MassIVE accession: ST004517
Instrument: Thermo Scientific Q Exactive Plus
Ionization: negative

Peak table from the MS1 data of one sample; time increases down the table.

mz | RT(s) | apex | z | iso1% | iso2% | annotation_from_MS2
228.099 | 76 | 1.9e6 | 1 | 9 | - |
242.115 | 76 | 1.8e6 | 1 | 8 | - |
231.099 | 76 | 1.7e6 | - | - | - |
150.042 | 76 | 1.5e6 | - | - | - |
382.082 | 76 | 1.4e6 | 1 | 14 | 6 |
472.151 | 76 | 1.3e6 | 1 | 40 | - |
163.061 | 76 | 1.3e6 | - | - | - |
116.072 | 76 | 1.3e6 | - | - | - |
305.019 | 76 | 1.2e6 | - | - | - |
323.099 | 76 | 1.2e6 | 1 | 12 | - |
193.072 | 76 | 1.1e6 | - | - | - |
215.104 | 77 | 3.9e6 | 1 | 9 | - |
302.046 | 77 | 3.6e6 | 1 | 11 | 3 | C10H12N3O6S-
243.099 | 77 | 2.4e6 | 1 | 12 | - |
133.051 | 77 | 1.3e6 | - | - | - |
105.961 | 78 | 6.2e6 | - | - | - |
188.057 | 79 | 4.7e6 | 1 | 7 | - | N-acetyl-dl-glutamic acid, C7H11NO5 [M-H]-
222.992 | 79 | 1.1e6 | 1 | 6 | 5 | C6H7O7S-
96.960 | 80 | 7.7e6 | - | - | - |
180.067 | 81 | 6.4e7 | 1 | 10 | - |
245.115 | 82 | 1.0e7 | 1 | 10 | - | C10H17N2O5-
231.135 | 82 | 3.5e6 | 1 | 10 | - |
361.141 | 82 | 2.6e6 | 1 | 21 | - | C18H21N2O6-
312.095 | 82 | 1.9e6 | 1 | 11 | - |
203.104 | 82 | 7.6e6 | 1 | 8 | - |
189.041 | 82 | 2.9e6 | 1 | 8 | - | C7H9O6-
429.125 | 83 | 3.7e6 | 1 | 18 | 4 | C15H25O14-
442.103 | 83 | 1.6e6 | 1 | 17 | 4 |
446.116 | 83 | 1.2e6 | 1 | 15 | 4 |
157.014 | 86 | 2.6e6 | 1 | 7 | - |
230.115 | 86 | 1.2e6 | 1 | 10 | - | C9H16N3O4-
175.025 | 87 | 1.8e7 | 1 | 6 | 1 |
147.030 | 88 | 1.2e6 | 1 | 6 | - |
117.019 | 89 | 5.9e7 | 1 | 5 | 1 |
282.085 | 89 | 8.6e6 | 1 | 11 | 1 |
400.111 | 89 | 3.0e6 | 1 | 14 | 3 |
385.100 | 89 | 1.4e6 | 1 | 15 | - |
267.074 | 90 | 1.1e7 | 1 | 11 | 1 |
173.093 | 91 | 5.6e6 | 1 | 7 | 1 |
217.120 | 91 | 8.2e6 | 1 | 10 | 1 |
231.099 | 93 | 7.2e6 | 1 | 10 | 1 |
245.115 | 94 | 1.2e7 | 1 | 10 | 1 |
161.046 | 96 | 3.4e6 | 1 | 7 | - |
164.072 | 96 | 1.5e6 | 1 | 9 | - |
130.087 | 97 | 1.3e7 | 1 | 6 | - |
259.130 | 97 | 2.5e6 | 1 | 12 | 1 |
266.090 | 99 | 2.5e6 | 1 | 10 | 1 |
96.960 | 99 | 3.2e6 | - | - | - |
355.125 | 100 | 3.7e6 | 1 | 15 | 3 |
103.040 | 100 | 1.3e6 | 1 | 4 | - |
251.079 | 103 | 3.0e6 | 1 | 10 | - |
182.046 | 104 | 1.8e6 | 1 | 8 | - |
201.125 | 105 | 1.4e6 | 1 | 9 | - |
187.109 | 110 | 1.2e6 | 1 | 8 | - | C8H15N2O3-
96.960 | 128 | 1.4e6 | - | - | - |
96.960 | 137 | 1.2e6 | - | - | - |
215.140 | 139 | 6.2e6 | 1 | 12 | - |
295.094 | 141 | 2.9e6 | 1 | 14 | 2 |
164.072 | 144 | 4.3e6 | - | - | - | C9H10NO2-
213.125 | 147 | 1.2e6 | 1 | 10 | - | C10H17N2O3-
165.075 | 150 | 1.2e6 | - | - | - |
165.075 | 156 | 1.9e6 | - | - | - |
287.089 | 157 | 2.9e6 | 1 | 12 | 2 | C11H15N2O7-
241.083 | 157 | 1.4e6 | 1 | 11 | - |
304.079 | 158 | 2.4e6 | - | - | - |
164.072 | 160 | 3.1e7 | - | - | - | C9H10NO2-
164.072 | 162 | 3.9e7 | 1 | 10 | - | C9H10NO2-
217.120 | 165 | 3.9e6 | 1 | 10 | 1 |
244.130 | 176 | 1.7e6 | 1 | 11 | 1 | C10H18N3O4-
131.035 | 185 | 1.2e6 | 1 | 5 | - |
231.135 | 192 | 4.8e6 | 1 | 11 | 1 |
187.109 | 193 | 6.1e6 | 1 | 9 | 1 | C8H15N2O3-
217.119 | 193 | 2.0e6 | 1 | 10 | 1 | C9H17N2O4-
245.114 | 200 | 5.0e6 | 1 | 11 | 1 |
259.130 | 202 | 5.8e6 | 1 | 11 | 1 | C11H19N2O5-
218.104 | 205 | 4.4e6 | 1 | 10 | 1 | pantothenic acid, C9H17NO5 [M-H]-
187.109 | 221 | 5.3e6 | 1 | 8 | - |
346.162 | 222 | 1.4e6 | 1 | 15 | 2 |
231.135 | 222 | 1.4e6 | 1 | 11 | 1 |
227.140 | 227 | 2.2e6 | 1 | 12 | 1 |
245.114 | 230 | 6.8e6 | 1 | 11 | 1 |
227.104 | 230 | 1.7e6 | 1 | 11 | 1 |
259.130 | 234 | 3.5e6 | 1 | 12 | 1 | C11H19N2O5-
277.119 | 236 | 5.2e6 | 1 | 15 | 1 |
229.156 | 243 | 6.5e6 | 1 | 12 | 1 |
117.056 | 244 | 1.2e6 | - | - | - |
117.056 | 248 | 3.7e6 | 1 | 5 | 1 |
149.028 | 253 | 1.5e6 | 1 | 5 | 4 |
230.997 | 257 | 2.3e6 | 1 | 8 | 5 |
229.156 | 264 | 7.3e6 | 1 | 12 | 1 | C11H21N2O3-
227.104 | 268 | 2.6e6 | 1 | 10 | 1 |
332.125 | 269 | 1.5e6 | 1 | 16 | 1 |
374.157 | 270 | 1.9e6 | 1 | 15 | 2 |
316.151 | 271 | 2.2e6 | 1 | 13 | 2 |
203.083 | 271 | 4.9e7 | 1 | 12 | 1 |
407.172 | 271 | 7.4e6 | 1 | 25 | 3 |
251.114 | 273 | 1.8e6 | 1 | 11 | - |
227.140 | 274 | 1.3e7 | 1 | 12 | 1 |
172.991 | 275 | 5.3e6 | 1 | 6 | 4 |
388.172 | 276 | 1.8e6 | 1 | 18 | 2 |
279.099 | 281 | 8.6e6 | 1 | 14 | 1 |
575.232 | 281 | 2.7e6 | 1 | 25 | 5 |
261.088 | 281 | 1.2e6 | 1 | 13 | - |
260.104 | 284 | 2.3e6 | 1 | 14 | 1 |
293.114 | 285 | 3.3e6 | 1 | 15 | 1 | C14H17N2O5-
190.054 | 285 | 1.6e6 | 1 | 6 | 4 |
229.156 | 289 | 2.3e6 | 1 | 11 | - | C11H21N2O3-
94.030 | 291 | 1.1e6 | 1 | 5 | - |
138.020 | 291 | 1.4e6 | 1 | 6 | - |
129.056 | 298 | 1.1e6 | 1 | 6 | - |
175.061 | 304 | 4.6e6 | 1 | 8 | 1 | 2-Isopropylmalic acid, C7H12O5 [M-H]-
295.140 | 308 | 1.6e6 | 1 | 13 | 2 |
137.024 | 308 | 1.1e6 | 1 | 7 | - |
245.013 | 310 | 1.7e6 | 1 | 9 | 4 |
212.002 | 317 | 3.8e6 | 1 | 8 | 4 |
243.171 | 317 | 2.8e6 | 1 | 12 | 1 |
343.199 | 317 | 1.1e6 | 1 | 14 | 2 | C15H27N4O5-
358.198 | 319 | 2.4e6 | 1 | 17 | 2 |
275.023 | 319 | 2.2e6 | 1 | 10 | 4 |
543.242 | 321 | 1.9e6 | 1 | 25 | 5 |
260.104 | 321 | 1.5e6 | 1 | 14 | - |
165.019 | 328 | 1.3e6 | - | - | - |
245.012 | 329 | 2.2e6 | 1 | 9 | 4 |
129.056 | 329 | 1.4e6 | 1 | 7 | - |
318.109 | 332 | 4.8e6 | 1 | 16 | 2 |
344.183 | 332 | 2.8e6 | 1 | 15 | 2 | C15H26N3O6-
332.125 | 332 | 2.1e6 | 1 | 18 | 2 |
165.019 | 333 | 4.2e6 | - | - | - |
178.051 | 336 | 1.5e7 | 1 | 10 | 1 |
268.135 | 336 | 4.1e6 | 1 | 13 | 1 |
339.166 | 336 | 2.0e6 | 1 | 16 | 2 |
263.104 | 339 | 2.6e7 | 1 | 13 | 1 |
326.099 | 339 | 2.5e6 | 1 | 14 | 2 | C13H16N3O7-
165.019 | 340 | 1.8e7 | 1 | 8 | 1 |
261.124 | 340 | 2.9e6 | 1 | 15 | 6 |
121.029 | 340 | 2.9e6 | 1 | 7 | - |
243.171 | 343 | 4.5e6 | 1 | 13 | 1 |
137.024 | 353 | 1.5e6 | 1 | 7 | - |
421.137 | 355 | 1.2e6 | 1 | 19 | 3 |
383.192 | 358 | 1.8e6 | 1 | 17 | 3 |
300.135 | 372 | 4.9e6 | 1 | 18 | 2 |
131.071 | 374 | 5.7e6 | 1 | 6 | - |
569.294 | 379 | 1.7e6 | 1 | 28 | 6 |
427.218 | 379 | 1.6e6 | 1 | 19 | 3 |
377.135 | 380 | 1.3e6 | 1 | 18 | 3 |
187.007 | 385 | 1.5e6 | 1 | 8 | 4 |
159.066 | 393 | 3.0e6 | 1 | 7 | 1 |
698.336 | 396 | 1.6e6 | 1 | 33 | 8 |
471.245 | 396 | 1.4e6 | 1 | 23 | 6 |
209.046 | 399 | 5.3e6 | 1 | 11 | 1 |
515.271 | 412 | 1.4e6 | 1 | 23 | 5 |
321.146 | 413 | 1.8e6 | 1 | 17 | 2 |
184.098 | 414 | 1.4e6 | 1 | 9 | - |
165.056 | 416 | 1.9e6 | - | - | - |
165.056 | 419 | 3.0e6 | - | - | - | C9H9O3-
195.066 | 419 | 2.4e6 | 1 | 11 | 1 |
165.056 | 421 | 3.7e6 | - | - | - | C9H9O3-
225.077 | 422 | 1.8e6 | 1 | 12 | 1 |
165.056 | 425 | 9.6e6 | 1 | 10 | 1 |
559.297 | 427 | 1.1e6 | 1 | 26 | 6 |
305.151 | 439 | 1.9e6 | 1 | 16 | 2 |
679.376 | 445 | 1.3e6 | 1 | 31 | 8 |
305.151 | 453 | 2.2e6 | 1 | 17 | 2 | C16H21N2O4-
723.402 | 456 | 1.6e6 | 1 | 36 | 10 |
500.219 | 459 | 1.2e6 | 1 | 25 | 3 |
335.161 | 464 | 1.3e6 | 1 | 18 | 2 |
767.451 | 466 | 1.8e6 | 1 | 37 | 10 |
144.046 | 476 | 1.7e6 | - | - | - |
811.478 | 477 | 2.1e6 | 1 | 38 | 11 |
144.046 | 478 | 2.9e6 | 1 | 10 | - |
137.024 | 479 | 2.2e6 | - | - | - |
283.068 | 483 | 1.1e6 | 1 | 7 | 6 |
137.024 | 483 | 6.6e6 | - | - | - | C7H5O3-
855.530 | 486 | 2.4e6 | 1 | 41 | 12 |
93.035 | 486 | 1.8e6 | - | - | - |
137.024 | 489 | 1.4e7 | - | - | - | C7H5O3-
93.035 | 491 | 2.5e6 | - | - | - |
137.024 | 494 | 2.9e7 | - | - | - |
187.098 | 494 | 3.7e6 | 1 | 10 | 1 |
899.559 | 495 | 2.4e6 | 1 | 42 | 14 |
335.161 | 496 | 1.7e6 | 1 | 18 | 2 | C17H23N2O5-
93.034 | 498 | 8.7e6 | - | - | - |
93.035 | 498 | 8.9e6 | - | - | - |
943.570 | 503 | 2.4e6 | 1 | 47 | 17 |
93.035 | 506 | 3.0e7 | - | - | - |
137.024 | 507 | 2.0e8 | 1 | 7 | 1 |
297.038 | 507 | 3.7e6 | 1 | 15 | 2 |
93.035 | 508 | 3.2e7 | 1 | 7 | - |
222.002 | 508 | 1.3e6 | 1 | 9 | - |
987.598 | 511 | 1.8e6 | 1 | 50 | 16 |
1031.627 | 518 | 1.3e6 | 1 | 49 | 17 |
317.151 | 525 | 1.7e7 | 1 | 18 | 2 |
1075.634 | 525 | 1.6e6 | 1 | 53 | 20 |
380.147 | 525 | 1.3e6 | 1 | 17 | 3 |
1119.661 | 532 | 1.2e6 | 1 | 54 | 20 |
297.098 | 536 | 1.4e6 | 1 | 14 | - |
283.119 | 537 | 4.3e6 | 1 | 15 | 2 |
1163.688 | 538 | 1.1e6 | 1 | 58 | 21 |
317.151 | 542 | 1.7e7 | 1 | 18 | 2 |
380.147 | 542 | 1.5e6 | 1 | 18 | 3 |
